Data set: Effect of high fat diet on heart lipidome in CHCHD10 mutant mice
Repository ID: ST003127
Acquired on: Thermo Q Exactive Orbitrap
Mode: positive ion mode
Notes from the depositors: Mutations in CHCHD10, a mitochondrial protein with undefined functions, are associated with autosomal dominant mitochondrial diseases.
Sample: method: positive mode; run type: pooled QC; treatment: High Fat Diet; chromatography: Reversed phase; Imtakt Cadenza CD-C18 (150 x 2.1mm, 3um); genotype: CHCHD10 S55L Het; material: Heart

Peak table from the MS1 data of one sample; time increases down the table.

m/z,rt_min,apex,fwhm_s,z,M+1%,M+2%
830.7921,23.62,1.8e6,11,1,73,-
827.7073,23.62,1.6e6,16,1,67,-
855.7280,23.62,6.6e5,18,-,-,-
1054.8762,23.62,6.4e5,12,-,-,-
493.4244,23.62,5.7e5,8,-,-,-
929.8346,23.65,8.5e6,10,-,-,-
914.8146,23.65,7.3e6,11,1,63,-
865.5535,23.65,2.3e6,8,1,45,-
550.5909,23.65,2.2e6,7,1,31,-
769.5558,23.65,1.0e6,14,-,-,-
812.6133,23.65,1.0e6,15,-,-,-
848.7508,23.67,1.8e6,10,-,-,-
891.6848,23.67,1.8e6,15,1,65,-
996.8467,23.67,4.6e5,12,-,-,-
875.7077,23.69,7.2e6,14,1,54,-
938.8156,23.69,4.4e6,11,1,70,-
879.7413,23.69,3.7e6,11,-,-,-
897.6970,23.69,2.5e6,8,-,-,-
853.7267,23.69,2.4e6,11,1,54,-
952.8310,23.72,5.6e6,11,1,73,-
926.8144,23.72,3.7e6,11,1,68,-
917.6978,23.72,3.5e6,12,1,66,-
1016.8610,23.72,2.8e6,11,1,58,-
897.8454,23.72,1.8e6,11,-,-,-
904.7363,23.72,1.2e6,4,-,-,-
1034.8477,23.72,1.2e6,8,-,-,-
409.3818,23.72,1.1e6,7,-,-,-
598.4894,23.72,7.9e5,7,-,-,-
1004.8623,23.74,5.8e6,11,1,68,-
1030.8780,23.74,3.6e6,10,1,77,-
925.7225,23.74,3.4e6,10,1,64,-
951.7378,23.74,3.3e6,11,1,63,-
754.6910,23.74,2.4e6,15,1,62,-
597.4873,23.74,1.2e6,8,-,-,-
967.7136,23.74,1.2e6,5,-,-,-
941.6980,23.74,1.0e6,7,1,35,-
780.7060,23.76,4.5e6,11,1,57,-
990.8477,23.76,3.4e6,11,1,74,-
426.4659,23.76,2.9e6,8,1,34,-
962.8135,23.76,1.4e6,10,-,-,-
